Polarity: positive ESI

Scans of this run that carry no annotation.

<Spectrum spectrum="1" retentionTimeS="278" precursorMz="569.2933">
<Mz>139.077 149.097 153.092 164.117 183.097 227.127 397.236 409.180 409.217 415.238 439.243 491.218 553.334 555.281 566.371 567.317 567.358 569.294</Mz>
<rel_int>26 30 42 26 37 52 30 33 120 29 35 26 27 48 123 103 75 999</rel_int>
</Spectrum>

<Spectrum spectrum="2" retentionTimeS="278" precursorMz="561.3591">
<Mz>97.102 125.093 189.106 213.114 227.124 245.138 293.167 355.202 399.199 505.337 529.310 541.302 543.315 545.312 558.311 558.425 559.324 561.360</Mz>
<rel_int>28 42 24 41 39 45 29 23 47 36 45 61 27 25 36 26 147 999</rel_int>
</Spectrum>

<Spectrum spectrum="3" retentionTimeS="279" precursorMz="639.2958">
<Mz>163.116 178.118 227.129 278.061 319.230 413.212 433.195 451.194 465.233 619.309 620.365 621.314 636.304 636.374 637.328 637.360 637.451 639.297</Mz>
<rel_int>76 69 74 74 68 93 64 189 69 63 96 103 139 125 249 254 64 999</rel_int>
</Spectrum>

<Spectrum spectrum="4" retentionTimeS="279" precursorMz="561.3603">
<Mz>151.105 227.130 305.176 319.226 371.194 385.316 387.235 403.197 415.241 527.314 541.302 541.389 543.301 558.277 558.319 559.283 559.329 561.360</Mz>
<rel_int>26 29 27 26 26 34 44 26 27 38 38 30 24 25 33 64 107 999</rel_int>
</Spectrum>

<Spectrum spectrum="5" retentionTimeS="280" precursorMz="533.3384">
<Mz>97.099 184.074 189.113 245.143 317.171 345.223 355.213 373.223 374.225 387.239 393.222 497.306 498.223 515.315 516.330 518.323 519.339 531.289</Mz>
<rel_int>168 647 198 236 164 161 209 999 209 469 164 270 154 411 263 240 181 753</rel_int>
</Spectrum>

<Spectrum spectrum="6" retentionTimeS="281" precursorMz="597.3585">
<Mz>99.043 181.123 201.128 205.042 246.126 247.150 267.155 335.181 365.199 390.151 499.133 543.365 577.335 577.367 594.292 595.283 595.333 597.362</Mz>
<rel_int>147 115 118 128 154 180 118 118 128 118 118 138 144 141 285 671 645 999</rel_int>
</Spectrum>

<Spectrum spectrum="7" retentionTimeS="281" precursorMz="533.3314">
<Mz>125.094 184.075 227.125 245.139 355.216 359.246 373.223 374.221 387.239 497.303 498.318 515.322 518.324 519.315 531.250 531.289 531.334 531.368</Mz>
<rel_int>347 225 174 184 202 172 674 143 547 296 129 999 370 123 159 597 282 192</rel_int>
</Spectrum>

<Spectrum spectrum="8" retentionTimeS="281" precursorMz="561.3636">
<Mz>215.100 245.153 247.126 262.103 263.112 271.100 289.142 308.170 334.175 361.198 393.176 525.359 541.312 558.340 559.289 559.334 559.399 561.361</Mz>
<rel_int>60 28 35 29 34 30 35 30 35 35 30 34 59 29 83 87 45 999</rel_int>
</Spectrum>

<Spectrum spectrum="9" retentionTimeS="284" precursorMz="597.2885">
<Mz>125.095 153.103 211.093 227.127 388.210 401.711 409.183 410.182 411.197 415.230 423.204 437.217 576.357 577.374 579.344 594.318 595.339 597.289</Mz>
<rel_int>14 14 18 15 12 13 32 27 19 17 27 30 16 17 17 33 146 999</rel_int>
</Spectrum>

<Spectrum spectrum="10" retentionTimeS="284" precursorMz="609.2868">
<Mz>189.108 209.074 227.131 245.069 311.224 333.134 379.221 409.202 421.188 423.198 539.285 589.333 606.305 606.390 607.307 607.339 607.393 609.285</Mz>
<rel_int>44 55 115 64 50 54 46 45 67 79 90 49 61 97 230 222 93 999</rel_int>
</Spectrum>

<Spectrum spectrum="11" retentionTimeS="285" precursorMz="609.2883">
<Mz>123.039 125.097 171.102 233.114 305.184 310.156 400.217 418.243 423.202 482.202 539.284 589.323 593.368 606.330 606.375 607.301 607.349 609.286</Mz>
<rel_int>29 31 33 34 37 34 29 37 79 32 31 30 36 31 51 159 98 999</rel_int>
</Spectrum>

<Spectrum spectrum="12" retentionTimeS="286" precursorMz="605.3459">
<Mz>143.110 189.114 209.080 227.127 245.139 333.204 387.240 399.206 417.246 421.188 445.242 568.348 569.311 587.321 602.345 603.332 603.354 603.393</Mz>
<rel_int>746 589 652 956 641 620 799 652 683 620 925 620 799 725 515 830 989 999</rel_int>
</Spectrum>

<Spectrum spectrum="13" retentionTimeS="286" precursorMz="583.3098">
<Mz>189.110 197.080 211.092 227.126 373.221 395.202 396.203 399.204 409.220 423.193 424.209 437.207 569.283 569.324 580.351 581.320 581.359 583.311</Mz>
<rel_int>19 22 29 42 20 117 53 23 43 36 19 22 20 23 42 95 62 999</rel_int>
</Spectrum>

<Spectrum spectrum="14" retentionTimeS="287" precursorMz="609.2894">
<Mz>123.042 135.082 157.106 217.167 227.127 313.210 388.244 417.239 421.179 423.192 424.202 517.298 539.291 595.312 606.389 607.336 607.409 609.290</Mz>
<rel_int>58 72 56 53 75 56 72 86 59 73 67 64 73 75 92 164 81 999</rel_int>
</Spectrum>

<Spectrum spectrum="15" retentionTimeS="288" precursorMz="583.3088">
<Mz>97.102 125.098 211.093 227.128 245.138 373.227 395.202 396.207 409.221 423.198 437.234 549.305 549.345 567.273 580.317 581.304 581.334 583.310</Mz>
<rel_int>13 12 22 16 12 23 63 19 44 29 17 12 16 14 14 46 33 999</rel_int>
</Spectrum>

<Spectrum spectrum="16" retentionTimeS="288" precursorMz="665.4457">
<Mz>153.093 209.087 227.134 248.130 351.216 401.233 414.181 425.253 429.253 559.255 627.370 645.360 649.313 662.403 663.335 663.376 663.423 665.444</Mz>
<rel_int>27 24 35 24 36 28 25 27 29 32 45 29 28 55 90 86 44 999</rel_int>
</Spectrum>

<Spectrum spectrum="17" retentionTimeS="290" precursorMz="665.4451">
<Mz>163.112 171.097 235.158 307.145 307.219 324.173 371.207 407.315 457.237 495.302 627.341 637.355 661.427 662.365 663.289 663.345 663.426 665.443</Mz>
<rel_int>14 15 13 14 14 13 23 16 14 18 25 15 18 32 18 41 37 999</rel_int>
</Spectrum>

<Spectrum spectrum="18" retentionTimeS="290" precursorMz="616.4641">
<Mz>117.089 131.069 175.130 233.173 267.938 269.939 274.929 391.980 393.969 413.976 475.986 477.987 540.010 558.009 599.442 613.313 613.351 616.467</Mz>
<rel_int>536 250 223 237 250 280 253 264 278 240 218 308 882 253 544 289 229 999</rel_int>
</Spectrum>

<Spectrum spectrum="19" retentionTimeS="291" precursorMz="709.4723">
<Mz>83.088 177.137 184.074 337.162 395.185 421.183 430.140 469.193 519.328 675.416 676.387 693.427 706.367 706.454 707.331 707.382 707.455 709.472</Mz>
<rel_int>24 29 66 25 29 30 27 28 28 27 26 32 44 41 40 81 86 999</rel_int>
</Spectrum>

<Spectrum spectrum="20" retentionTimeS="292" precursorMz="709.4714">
<Mz>188.101 216.925 227.056 241.198 263.135 287.136 333.210 351.178 385.259 477.284 569.270 593.350 706.335 706.419 707.295 707.367 707.445 709.469</Mz>
<rel_int>28 27 29 27 31 32 30 33 26 27 27 32 39 53 38 64 73 999</rel_int>
</Spectrum>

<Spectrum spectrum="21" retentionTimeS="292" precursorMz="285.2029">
<Mz>83.089 121.102 137.099 201.057 206.110 208.107 215.143 216.102 218.086 220.898 223.173 241.164 243.095 247.087 251.207 267.194 282.167 285.204</Mz>
<rel_int>59 65 73 71 59 71 65 68 73 73 68 124 59 79 68 175 85 999</rel_int>
</Spectrum>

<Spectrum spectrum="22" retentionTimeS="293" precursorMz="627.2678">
<Mz>191.109 213.111 227.058 227.128 245.062 245.138 263.080 301.098 439.165 453.176 457.176 609.346 623.434 624.031 624.430 625.033 625.317 627.268</Mz>
<rel_int>76 122 126 166 124 63 112 65 166 106 139 64 87 528 147 68 311 999</rel_int>
</Spectrum>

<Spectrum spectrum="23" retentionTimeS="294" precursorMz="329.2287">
<Mz>81.070 93.030 109.066 175.081 183.137 191.104 201.082 222.158 228.186 234.003 256.135 274.127 277.215 293.186 295.223 297.184 327.202 329.228</Mz>
<rel_int>125 77 97 91 80 105 113 77 83 83 80 77 166 130 86 77 155 999</rel_int>
</Spectrum>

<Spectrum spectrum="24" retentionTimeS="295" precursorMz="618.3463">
<Mz>227.128 243.940 245.935 247.932 287.944 289.942 329.957 331.954 351.960 393.967 413.977 455.987 475.996 477.984 540.008 558.016 583.309 615.367</Mz>
<rel_int>248 257 359 247 220 208 239 299 177 350 326 386 352 398 999 171 260 209</rel_int>
</Spectrum>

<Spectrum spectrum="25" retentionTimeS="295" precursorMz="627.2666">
<Mz>227.061 227.138 245.071 307.154 311.142 317.064 425.216 435.206 436.203 438.218 457.178 542.006 611.289 624.039 624.306 625.044 625.311 627.275</Mz>
<rel_int>93 89 62 71 71 71 69 106 123 123 81 85 86 418 999 85 372 288</rel_int>
</Spectrum>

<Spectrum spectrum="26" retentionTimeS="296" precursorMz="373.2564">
<Mz>86.094 93.076 127.108 140.153 151.076 159.037 163.150 165.091 177.066 187.160 189.116 233.155 253.067 255.133 342.188 362.172 371.268 373.254</Mz>
<rel_int>48 60 44 42 44 50 74 48 55 45 56 55 48 50 52 53 76 999</rel_int>
</Spectrum>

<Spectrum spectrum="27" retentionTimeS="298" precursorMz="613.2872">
<Mz>151.075 227.057 227.127 227.151 233.168 235.087 245.065 263.080 301.098 334.181 355.216 425.183 453.178 469.250 597.343 610.331 611.306 613.292</Mz>
<rel_int>129 124 199 144 124 146 122 268 148 120 120 266 146 161 154 129 905 999</rel_int>
</Spectrum>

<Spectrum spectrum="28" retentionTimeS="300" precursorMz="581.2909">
<Mz>125.094 137.055 209.108 213.112 223.095 295.186 335.171 382.246 393.194 407.211 423.220 437.215 525.365 544.325 578.346 578.375 579.339 581.290</Mz>
<rel_int>143 74 69 67 76 72 67 69 141 107 105 153 76 72 128 141 490 999</rel_int>
</Spectrum>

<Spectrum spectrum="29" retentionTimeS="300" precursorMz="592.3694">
<Mz>171.102 189.110 227.125 307.148 369.227 387.241 401.219 409.219 415.233 437.218 539.319 557.327 558.338 575.333 575.365 589.277 589.340 592.371</Mz>
<rel_int>365 323 682 281 658 736 520 646 544 443 281 999 329 377 293 359 616 891</rel_int>
</Spectrum>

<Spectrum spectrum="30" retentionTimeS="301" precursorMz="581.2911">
<Mz>97.064 97.102 122.113 125.099 207.138 209.121 227.138 363.218 398.310 399.323 407.195 424.207 563.315 567.295 578.339 579.290 579.351 581.293</Mz>
<rel_int>92 145 80 90 82 92 88 86 82 68 70 70 74 74 111 186 199 999</rel_int>
</Spectrum>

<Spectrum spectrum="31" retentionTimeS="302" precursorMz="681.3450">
<Mz>107.088 123.043 125.094 207.138 267.118 273.147 437.195 438.188 453.186 471.297 493.235 607.365 678.383 678.454 679.341 679.360 679.461 681.348</Mz>
<rel_int>64 83 70 92 73 64 104 112 84 70 104 67 88 70 174 209 733 999</rel_int>
</Spectrum>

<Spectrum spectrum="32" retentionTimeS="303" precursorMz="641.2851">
<Mz>95.084 213.113 227.059 227.127 245.067 245.131 263.077 335.227 401.215 415.153 453.179 455.232 471.188 638.313 638.370 639.337 639.392 641.289</Mz>
<rel_int>182 173 253 819 382 136 209 160 316 146 525 129 175 146 233 493 195 999</rel_int>
</Spectrum>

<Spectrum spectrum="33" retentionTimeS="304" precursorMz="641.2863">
<Mz>153.093 209.117 213.109 227.059 227.127 245.069 263.079 301.095 337.239 401.211 453.180 454.181 455.227 607.384 638.327 638.380 639.346 641.283</Mz>
<rel_int>75 135 112 184 265 272 140 137 77 198 350 184 82 95 90 179 214 999</rel_int>
</Spectrum>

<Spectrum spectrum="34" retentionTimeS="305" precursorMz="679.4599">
<Mz>125.096 184.073 227.129 227.155 245.066 337.234 370.165 397.218 437.216 453.186 483.256 493.239 510.266 635.414 677.318 677.394 677.450 679.462</Mz>
<rel_int>15 11 37 14 13 10 10 11 19 10 10 34 12 18 40 38 15 999</rel_int>
</Spectrum>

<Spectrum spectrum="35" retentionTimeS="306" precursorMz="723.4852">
<Mz>119.086 133.099 161.095 184.069 221.117 343.191 409.214 410.228 435.175 600.324 643.367 706.403 719.533 720.358 720.414 721.346 721.376 723.486</Mz>
<rel_int>25 18 21 42 22 20 28 20 23 18 20 20 18 18 26 38 35 999</rel_int>
</Spectrum>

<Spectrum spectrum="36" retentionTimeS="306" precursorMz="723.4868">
<Mz>184.076 185.080 209.081 214.093 221.123 256.970 281.164 351.228 376.234 415.225 437.209 709.414 720.327 720.391 720.439 721.367 721.430 723.487</Mz>
<rel_int>32 16 12 12 13 13 13 12 14 16 14 14 14 20 24 46 60 999</rel_int>
</Spectrum>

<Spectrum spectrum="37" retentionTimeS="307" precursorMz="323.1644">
<Mz>133.065 147.079 151.077 157.098 161.060 162.072 171.080 176.085 177.093 191.105 202.098 213.063 217.122 221.156 295.170 309.135 321.193 323.165</Mz>
<rel_int>143 124 80 69 181 85 74 404 118 121 68 58 60 75 60 55 113 999</rel_int>
</Spectrum>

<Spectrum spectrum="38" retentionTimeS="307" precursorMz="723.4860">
<Mz>173.094 181.086 184.073 281.099 290.210 367.193 397.225 407.249 409.217 415.215 643.415 720.320 720.375 720.417 721.374 721.415 721.468 723.486</Mz>
<rel_int>20 14 22 14 13 13 13 15 14 21 16 20 14 25 37 36 29 999</rel_int>
</Spectrum>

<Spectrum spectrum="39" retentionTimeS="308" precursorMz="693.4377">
<Mz>135.114 153.091 189.113 295.176 316.286 335.201 357.270 383.240 477.259 485.296 535.312 561.345 621.419 651.363 690.314 691.398 691.480 693.438</Mz>
<rel_int>122 132 103 94 159 118 94 216 108 115 98 122 221 96 113 281 115 999</rel_int>
</Spectrum>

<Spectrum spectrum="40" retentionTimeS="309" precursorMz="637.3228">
<Mz>139.073 191.109 213.088 227.129 325.228 331.186 336.215 400.227 437.221 449.204 450.215 451.242 471.194 621.326 634.354 635.317 635.379 637.316</Mz>
<rel_int>137 107 119 169 132 122 119 109 97 201 114 119 99 94 181 239 532 999</rel_int>
</Spectrum>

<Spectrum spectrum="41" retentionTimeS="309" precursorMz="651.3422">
<Mz>163.112 173.123 177.061 184.068 191.102 277.145 291.174 291.234 310.208 332.192 333.206 335.225 336.224 337.225 409.173 648.377 649.359 651.333</Mz>
<rel_int>79 84 95 84 102 116 82 82 98 79 91 186 107 109 82 179 397 999</rel_int>
</Spectrum>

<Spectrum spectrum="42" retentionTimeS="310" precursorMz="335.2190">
<Mz>81.071 119.082 187.117 195.070 197.118 213.225 219.011 223.056 251.126 271.080 271.222 324.683 325.171 325.662 333.200 333.255 333.283 335.220</Mz>
<rel_int>16 15 15 19 16 19 14 17 18 19 16 15 14 15 116 36 15 999</rel_int>
</Spectrum>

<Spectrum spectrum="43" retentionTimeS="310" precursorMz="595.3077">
<Mz>115.075 135.120 165.085 211.089 227.056 227.128 279.122 355.212 407.205 437.224 577.332 592.326 592.378 593.316 593.373 593.413 593.797 595.312</Mz>
<rel_int>83 66 63 78 60 105 59 77 109 82 63 180 224 317 215 83 81 999</rel_int>
</Spectrum>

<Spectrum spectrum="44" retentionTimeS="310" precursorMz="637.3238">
<Mz>127.075 183.119 196.096 234.160 249.155 264.135 335.209 337.246 351.215 437.226 449.306 451.724 617.391 634.322 634.364 635.284 635.366 637.320</Mz>
<rel_int>71 94 84 88 82 79 144 73 75 105 100 98 73 127 90 153 318 999</rel_int>
</Spectrum>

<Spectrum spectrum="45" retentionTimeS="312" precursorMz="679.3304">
<Mz>129.068 149.097 155.107 172.100 184.074 211.093 227.125 309.150 320.152 365.196 369.195 373.263 676.347 676.387 677.331 677.386 677.442 679.327</Mz>
<rel_int>101 128 126 98 448 113 133 118 108 136 138 96 126 216 166 302 360 999</rel_int>
</Spectrum>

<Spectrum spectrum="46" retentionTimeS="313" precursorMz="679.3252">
<Mz>125.099 153.086 184.074 195.099 199.145 211.094 265.138 314.222 353.190 353.224 391.242 645.354 676.319 676.375 677.338 677.384 677.443 679.333</Mz>
<rel_int>107 111 249 102 115 77 98 84 107 84 94 102 98 136 213 334 994 999</rel_int>
</Spectrum>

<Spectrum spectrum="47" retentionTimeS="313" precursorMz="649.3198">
<Mz>95.083 143.107 249.119 335.162 365.230 401.222 544.010 554.306 599.394 611.372 627.378 628.374 629.427 646.303 646.343 647.380 647.442 649.320</Mz>
<rel_int>38 38 38 63 51 34 38 44 35 46 34 36 33 41 82 112 34 999</rel_int>
</Spectrum>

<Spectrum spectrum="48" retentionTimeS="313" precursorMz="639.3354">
<Mz>99.047 119.076 147.111 157.108 211.108 227.127 235.136 276.129 331.193 399.238 437.218 451.229 467.322 622.386 625.369 637.319 637.406 639.341</Mz>
<rel_int>78 73 100 66 84 171 66 62 77 82 69 117 62 73 100 387 77 999</rel_int>
</Spectrum>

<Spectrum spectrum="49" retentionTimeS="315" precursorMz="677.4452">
<Mz>121.107 125.054 125.098 184.073 185.081 192.117 447.258 452.275 459.235 469.285 640.402 641.443 674.330 674.399 675.337 675.396 675.470 677.446</Mz>
<rel_int>30 33 38 36 28 36 30 34 34 28 37 35 29 37 91 49 45 999</rel_int>
</Spectrum>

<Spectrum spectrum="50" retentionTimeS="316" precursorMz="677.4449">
<Mz>137.141 143.108 145.094 159.115 166.063 175.107 184.072 227.123 227.157 258.141 265.101 322.658 357.145 657.426 675.362 675.442 675.506 677.443</Mz>
<rel_int>25 25 31 29 22 32 48 26 25 25 22 23 24 29 60 31 25 999</rel_int>
</Spectrum>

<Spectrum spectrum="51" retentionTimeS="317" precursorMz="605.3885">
<Mz>135.083 142.086 149.097 154.087 155.089 171.097 227.129 295.195 408.303 415.232 425.340 426.317 427.352 545.369 585.320 588.381 603.348 605.389</Mz>
<rel_int>35 85 49 196 37 55 44 35 73 50 109 173 122 37 50 45 80 999</rel_int>
</Spectrum>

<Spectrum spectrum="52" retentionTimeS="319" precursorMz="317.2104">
<Mz>81.071 83.084 95.087 97.101 113.094 163.110 185.133 207.204 215.167 216.180 226.225 263.236 271.208 272.209 283.206 299.188 299.255 317.213</Mz>
<rel_int>60 59 60 90 59 106 71 64 59 60 85 263 256 85 62 98 135 999</rel_int>
</Spectrum>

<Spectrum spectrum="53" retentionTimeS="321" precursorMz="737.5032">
<Mz>89.062 117.090 160.188 171.108 183.100 227.081 317.208 341.206 417.337 427.195 546.384 551.315 708.348 721.270 735.334 735.413 735.463 737.503</Mz>
<rel_int>12 12 15 13 18 15 13 16 13 26 14 18 12 13 19 37 13 999</rel_int>
</Spectrum>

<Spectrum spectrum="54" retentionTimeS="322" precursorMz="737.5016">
<Mz>127.075 137.057 227.131 233.173 291.221 349.191 573.342 577.337 591.319 679.445 693.244 723.409 733.549 734.427 734.544 735.402 735.438 737.502</Mz>
<rel_int>13 10 16 10 12 12 9 8 10 11 8 8 9 8 10 17 20 999</rel_int>
</Spectrum>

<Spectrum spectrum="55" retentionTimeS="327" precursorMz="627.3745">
<Mz>203.127 210.112 227.129 256.161 315.193 316.206 371.163 415.236 439.271 443.263 560.005 609.347 624.034 624.343 625.035 625.331 625.377 627.384</Mz>
<rel_int>90 76 367 79 178 105 108 108 74 124 82 76 999 278 102 237 114 99</rel_int>
</Spectrum>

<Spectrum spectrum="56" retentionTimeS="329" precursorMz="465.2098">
<Mz>95.084 121.099 133.101 145.107 177.113 216.145 277.012 300.272 385.290 386.292 387.298 419.177 437.189 440.149 442.186 443.186 458.166 463.227</Mz>
<rel_int>41 62 46 52 53 57 52 46 999 186 46 274 116 43 61 45 74 45</rel_int>
</Spectrum>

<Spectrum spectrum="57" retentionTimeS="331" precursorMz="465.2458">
<Mz>150.125 163.070 173.096 183.127 185.076 267.189 385.293 386.297 387.255 419.178 420.181 429.324 435.145 437.194 438.196 440.153 442.201 463.261</Mz>
<rel_int>41 35 47 34 35 34 999 172 39 87 45 34 38 110 44 54 91 61</rel_int>
</Spectrum>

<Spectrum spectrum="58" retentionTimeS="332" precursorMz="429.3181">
<Mz>107.090 108.085 125.094 163.074 168.085 187.148 195.102 230.137 237.164 247.138 307.243 389.007 397.304 410.304 411.324 426.368 427.308 429.320</Mz>
<rel_int>62 84 93 71 67 65 60 103 60 116 71 73 58 71 69 62 73 999</rel_int>
</Spectrum>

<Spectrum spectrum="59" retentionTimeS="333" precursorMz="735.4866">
<Mz>137.095 153.080 184.074 266.133 341.270 419.176 421.229 437.188 437.315 454.345 465.255 486.316 661.380 709.350 733.389 733.417 733.470 735.489</Mz>
<rel_int>36 29 32 30 78 60 59 29 30 29 32 29 32 29 40 44 45 999</rel_int>
</Spectrum>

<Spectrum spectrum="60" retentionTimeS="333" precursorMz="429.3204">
<Mz>81.066 95.052 165.061 185.138 193.062 197.129 239.141 249.147 293.211 303.214 311.243 344.056 369.274 395.306 401.168 402.320 427.707 429.317</Mz>
<rel_int>59 61 85 64 52 54 52 52 52 55 83 55 57 88 92 61 59 999</rel_int>
</Spectrum>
